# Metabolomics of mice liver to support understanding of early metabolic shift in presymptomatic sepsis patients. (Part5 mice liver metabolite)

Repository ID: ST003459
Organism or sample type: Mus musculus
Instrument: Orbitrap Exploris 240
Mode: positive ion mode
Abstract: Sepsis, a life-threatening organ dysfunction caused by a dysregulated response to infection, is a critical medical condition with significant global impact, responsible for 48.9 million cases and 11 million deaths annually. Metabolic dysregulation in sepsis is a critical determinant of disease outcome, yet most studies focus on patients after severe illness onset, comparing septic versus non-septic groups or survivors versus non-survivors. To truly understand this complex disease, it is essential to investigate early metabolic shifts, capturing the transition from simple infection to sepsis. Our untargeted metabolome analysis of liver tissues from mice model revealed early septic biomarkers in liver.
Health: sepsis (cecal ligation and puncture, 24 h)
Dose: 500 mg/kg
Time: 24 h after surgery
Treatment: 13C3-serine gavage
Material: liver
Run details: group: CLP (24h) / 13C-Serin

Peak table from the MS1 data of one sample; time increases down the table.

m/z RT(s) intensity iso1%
809.754 413 2.9e5 -
805.055 413 2.8e5 -
703.191 413 2.8e5 -
695.705 413 2.7e5 -
703.292 413 2.6e5 -
805.184 413 2.6e5 -
762.640 413 2.5e5 -
810.425 413 2.3e5 -
762.088 413 2.3e5 -
708.403 413 2.2e5 -
785.933 413 2.1e5 -
781.436 413 1.9e5 -
703.491 413 1.8e5 -
571.068 413 1.7e5 -
372.259 413 1.4e5 -
322.915 413 9.9e4 -
718.722 414 9.4e5 111
465.269 414 4.7e5 -
140.107 414 4.1e5 -
95.085 414 3.7e5 -
761.089 414 3.3e5 130
373.245 414 3.2e5 -
781.095 414 3.1e5 -
780.981 414 2.6e5 175
807.176 414 2.4e5 52
617.330 414 2.1e5 -
116.986 414 1.6e5 -
696.870 415 6.9e5 71
709.049 415 5.6e5 89
613.362 415 5.3e5 -
316.223 415 3.9e5 -
581.324 415 2.1e5 -
338.205 415 1.9e5 -
698.372 415 1.6e5 -
556.758 415 8.2e5 52
309.181 415 7.9e5 -
146.118 415 6.3e5 -
696.438 415 4.6e5 -
357.236 415 2.9e5 -
636.692 415 2.9e5 -
722.422 415 2.6e5 -
267.168 416 1.1e6 -
402.266 416 3.4e5 -
647.672 416 3.2e5 77
811.670 416 1.6e5 -
530.301 417 1.1e6 -
364.221 417 1.0e6 -
276.181 417 1.0e6 -
463.726 417 7.5e5 53
689.712 417 6.8e5 92
863.430 417 5.7e5 126
831.794 417 5.2e5 -
619.578 417 5.2e5 -
399.260 417 4.4e5 -
812.757 417 3.5e5 -
740.413 417 3.5e5 53
503.228 417 3.3e5 -
741.079 417 2.8e5 -
934.518 417 2.5e5 -
759.422 417 2.4e5 -
656.352 417 2.0e5 -
698.412 417 1.3e5 -
530.830 417 9.2e5 56
593.682 417 8.8e5 101
360.213 417 8.3e5 -
661.877 417 7.1e5 59
294.179 417 4.3e5 -
379.249 417 4.2e5 -
435.260 417 3.8e5 -
227.175 417 3.7e5 -
562.195 417 3.5e5 -
640.090 417 3.3e5 -
740.464 417 3.2e5 -
673.848 417 2.8e5 -
332.218 417 2.7e5 -
878.474 417 2.7e5 105
540.647 417 2.6e5 -
526.299 417 2.3e5 -
408.250 417 2.3e5 -
498.805 417 2.3e5 -
130.963 417 1.1e5 -
768.952 418 6.6e5 49
769.202 418 6.3e5 -
798.165 418 4.6e5 127
115.075 418 3.2e5 -
453.344 418 3.0e5 -
780.423 418 2.3e5 -
688.683 418 1.6e5 -
237.170 418 1.1e5 -
536.338 419 1.1e6 68
440.266 419 7.4e5 48
933.347 419 7.4e5 -
301.152 419 7.2e5 -
798.415 419 6.8e5 -
415.292 419 5.8e5 -
933.641 419 5.8e5 -
933.464 419 5.6e5 -
933.289 419 5.4e5 -
933.230 419 4.6e5 -
180.102 419 4.3e5 -
933.582 419 4.2e5 -
771.407 419 3.3e5 -
771.156 419 3.1e5 -
437.274 419 2.8e5 -
842.441 419 2.6e5 -
933.758 419 2.3e5 -
374.228 419 2.1e5 -
934.934 419 1.5e5 -
789.427 419 1.4e5 -
435.240 419 9.6e5 45
933.406 419 6.2e5 -
401.262 419 5.3e5 -
346.234 419 4.7e5 -
933.525 419 4.3e5 -
350.207 419 4.3e5 -
632.084 419 3.4e5 94
934.699 419 2.9e5 -
197.117 419 2.8e5 -
843.109 419 2.7e5 -
933.170 419 1.9e5 -
770.859 419 1.7e5 -
696.896 419 1.5e5 -
281.196 419 1.4e5 -
708.803 420 6.9e5 -
901.746 420 6.2e5 -
902.292 420 5.9e5 -
618.888 420 5.8e5 65
827.269 420 5.8e5 -
537.838 420 4.5e5 -
767.473 420 3.3e5 -
826.519 420 2.5e5 -
828.518 420 2.4e5 89
213.160 420 2.3e5 -
237.110 420 2.2e5 -
763.022 420 1.6e5 -
760.086 420 1.2e5 -
827.185 421 1.0e6 -
708.874 421 1.0e6 -
823.795 421 9.5e5 142
763.633 421 9.1e5 -
826.602 421 8.2e5 158
901.838 421 8.0e5 -
708.946 421 8.0e5 -
901.929 421 7.9e5 -
902.202 421 7.6e5 -
902.111 421 7.4e5 -
709.018 421 6.9e5 -
366.237 421 6.6e5 -
763.711 421 6.6e5 -
763.094 421 6.3e5 -
828.684 421 4.4e5 -
831.425 421 4.3e5 -
708.732 421 4.2e5 -
765.018 421 4.0e5 -
763.787 421 3.9e5 -
665.708 421 3.9e5 107
831.347 421 3.2e5 85
902.381 421 2.9e5 -
831.177 421 2.7e5 99
763.941 421 2.7e5 -
195.099 421 2.6e5 -
767.395 421 2.4e5 -
765.169 421 2.2e5 -
704.407 421 2.0e5 115
765.329 421 1.4e5 -
172.153 421 9.8e4 -
423.275 421 7.3e5 42
227.212 421 7.0e5 -
783.684 421 6.7e5 66
709.090 421 5.6e5 -
767.626 421 3.4e5 -
626.949 421 2.7e5 -
317.125 421 1.5e5 -
522.792 421 1.5e5 -
627.350 422 4.9e5 -
627.150 422 4.5e5 -
753.408 422 4.0e5 -
756.449 422 3.9e5 -
783.434 422 3.4e5 144
627.551 422 3.2e5 -
701.363 422 2.3e5 -
802.437 422 2.1e5 -
116.107 422 1.6e5 -
196.170 422 1.2e5 -
99.044 422 1.2e5 -
119.959 422 1.2e5 -
223.117 422 1.1e5 -
130.086 422 9.4e4 -
158.096 422 9.0e4 -
509.074 423 9.8e5 -
509.274 423 7.7e5 -
508.873 423 7.1e5 -
445.288 423 7.0e5 49
778.432 423 5.5e5 135
641.836 423 3.8e5 -
509.474 423 3.6e5 -
629.953 423 2.9e5 -
212.176 423 2.6e5 -
675.383 423 1.8e5 -
855.113 423 1.8e5 -
672.375 423 6.6e5 -
787.188 423 4.4e5 55
787.439 423 3.5e5 -
630.153 423 3.4e5 -
213.110 423 2.6e5 -
790.778 423 2.6e5 -
735.743 423 2.5e5 -
141.091 423 2.2e5 -
158.117 423 2.1e5 -
630.353 423 2.1e5 -
97.065 423 9.4e4 -
467.302 424 8.4e5 -
203.121 424 6.2e5 -
552.301 424 5.7e5 -
364.234 424 4.0e5 -
245.100 424 1.0e5 -
707.638 425 7.3e5 -
325.222 425 4.3e5 -
707.387 425 3.9e5 138
708.139 425 3.0e5 -
84.960 425 2.2e5 -
769.243 425 8.3e5 28
398.208 425 5.9e5 -
678.881 425 4.6e5 -
705.308 425 4.4e5 -
835.966 425 4.4e5 -
672.598 425 4.4e5 -
768.970 425 4.3e5 -
828.231 425 3.4e5 -
676.881 425 3.0e5 -
835.717 425 3.0e5 121
723.393 425 2.0e5 -
837.469 425 1.9e5 -
165.091 425 1.9e5 -
123.080 425 1.5e5 -
868.457 425 1.3e5 -
827.432 426 9.4e5 45
633.232 426 9.1e5 -
489.315 426 8.3e5 36
769.335 426 7.5e5 -
846.166 426 7.5e5 -
449.276 426 7.4e5 22
611.250 426 7.3e5 -
769.151 426 7.1e5 -
770.428 426 7.0e5 -
769.060 426 6.8e5 62
846.065 426 6.8e5 -
845.867 426 6.7e5 75
845.964 426 6.7e5 -
840.244 426 5.8e5 -
654.730 426 5.5e5 88
856.453 426 5.4e5 -
769.426 426 5.4e5 -
756.419 426 4.8e5 -
839.994 426 4.7e5 -
664.331 426 4.3e5 -
939.962 426 4.2e5 -
706.391 426 4.0e5 -
774.417 426 3.7e5 -
705.392 426 3.7e5 -
705.139 426 3.5e5 -
845.766 426 3.5e5 131
471.258 426 3.3e5 -
705.222 426 3.3e5 -
856.786 426 3.0e5 -
828.482 426 2.9e5 -
847.267 426 2.9e5 -
870.468 426 2.8e5 -
823.435 426 2.7e5 -
786.936 426 2.2e5 -
782.109 426 2.2e5 98
304.175 426 1.4e5 -
511.328 427 7.5e5 57
88.022 427 7.3e5 -
770.702 427 4.9e5 -
769.517 427 4.7e5 78
167.107 427 4.6e5 -
770.609 427 4.4e5 -
770.881 427 3.4e5 -
104.963 427 2.1e5 -
227.128 427 2.0e5 -
566.298 427 9.8e5 -
719.051 427 5.3e5 128
620.343 427 4.6e5 -
764.401 427 2.7e5 -
838.435 427 2.5e5 -
729.933 427 2.2e5 -
718.094 428 1.1e6 -
861.111 428 9.8e5 -
861.311 428 8.7e5 -
860.911 428 8.0e5 -
533.341 428 6.8e5 -
698.907 428 5.5e5 69
615.367 428 5.5e5 -
719.928 428 4.1e5 66
752.677 428 3.6e5 -
146.118 428 3.4e5 -
615.510 428 3.1e5 -
306.155 428 2.8e5 -
163.977 428 2.4e5 -
184.133 428 2.2e5 -
593.328 429 7.8e5 -
219.138 429 7.6e5 -
861.513 429 5.4e5 -
229.143 429 5.0e5 -
335.134 429 4.5e5 -
301.162 429 4.3e5 -
807.453 429 4.3e5 -
821.709 429 3.5e5 -
171.138 429 2.6e5 -
128.107 429 2.1e5 -
758.441 429 2.1e5 -
964.520 429 1.6e5 -
229.227 429 9.0e5 -
555.355 429 6.7e5 -
764.522 429 5.2e5 218
724.398 429 4.1e5 -
807.705 429 3.9e5 -
806.953 429 2.3e5 -
863.982 429 2.0e5 -
675.667 430 1.1e6 -
675.567 430 1.0e6 -
688.471 430 8.3e5 -
764.633 430 8.3e5 101
688.271 430 8.2e5 50
688.572 430 8.1e5 -
675.367 430 7.6e5 53
688.370 430 7.4e5 -
844.205 430 7.3e5 -
844.080 430 7.2e5 -
750.182 430 6.8e5 -
750.852 430 6.4e5 -
675.767 430 6.0e5 -
688.672 430 5.9e5 -
577.367 430 5.4e5 -
844.458 430 4.7e5 95
777.090 430 4.3e5 -
844.335 430 4.1e5 -
860.209 430 4.1e5 114
860.462 430 3.9e5 -
740.698 430 3.7e5 -
688.171 430 3.3e5 -
753.181 430 2.4e5 -
186.149 430 2.4e5 -
765.412 430 2.1e5 -
173.117 430 1.9e5 -
168.138 430 1.8e5 -
81.070 430 1.8e5 -
314.850 430 1.6e5 -
777.420 431 1.1e6 -
750.741 431 8.8e5 -
764.744 431 8.1e5 -
777.532 431 6.6e5 -
699.880 431 6.0e5 -
227.175 431 5.2e5 -
777.644 431 4.5e5 -
765.079 431 4.1e5 -
107.085 431 4.1e5 -
865.472 431 4.0e5 167
675.267 431 4.0e5 -
777.862 431 3.7e5 -
223.130 431 3.4e5 -
874.348 431 2.3e5 -
130.159 431 1.6e5 -
959.150 431 1.0e6 -
777.310 431 9.9e5 -
959.552 431 9.3e5 -
959.752 431 8.0e5 -
524.761 431 7.7e5 -
685.396 431 7.0e5 -
685.826 431 6.4e5 -
378.239 431 6.1e5 -
699.680 431 6.1e5 -
699.780 431 5.5e5 -
573.287 431 5.1e5 62
599.381 431 5.0e5 -
777.752 431 3.8e5 -
806.189 431 3.6e5 -
733.284 431 3.0e5 -
782.787 431 3.0e5 -
811.470 431 2.9e5 -
869.468 431 2.7e5 -
169.122 431 2.6e5 -
672.182 432 1.1e6 -
672.784 432 1.1e6 -
790.207 432 1.1e6 -
789.763 432 1.0e6 117
710.887 432 9.5e5 58
711.288 432 9.3e5 -
840.979 432 8.6e5 -
799.293 432 8.2e5 -
789.652 432 7.3e5 213
672.985 432 6.5e5 -
959.952 432 6.0e5 -
756.752 432 5.7e5 -
888.607 432 5.5e5 -
888.483 432 5.5e5 -
790.544 432 5.4e5 -
842.971 432 4.9e5 77
921.501 432 4.8e5 -
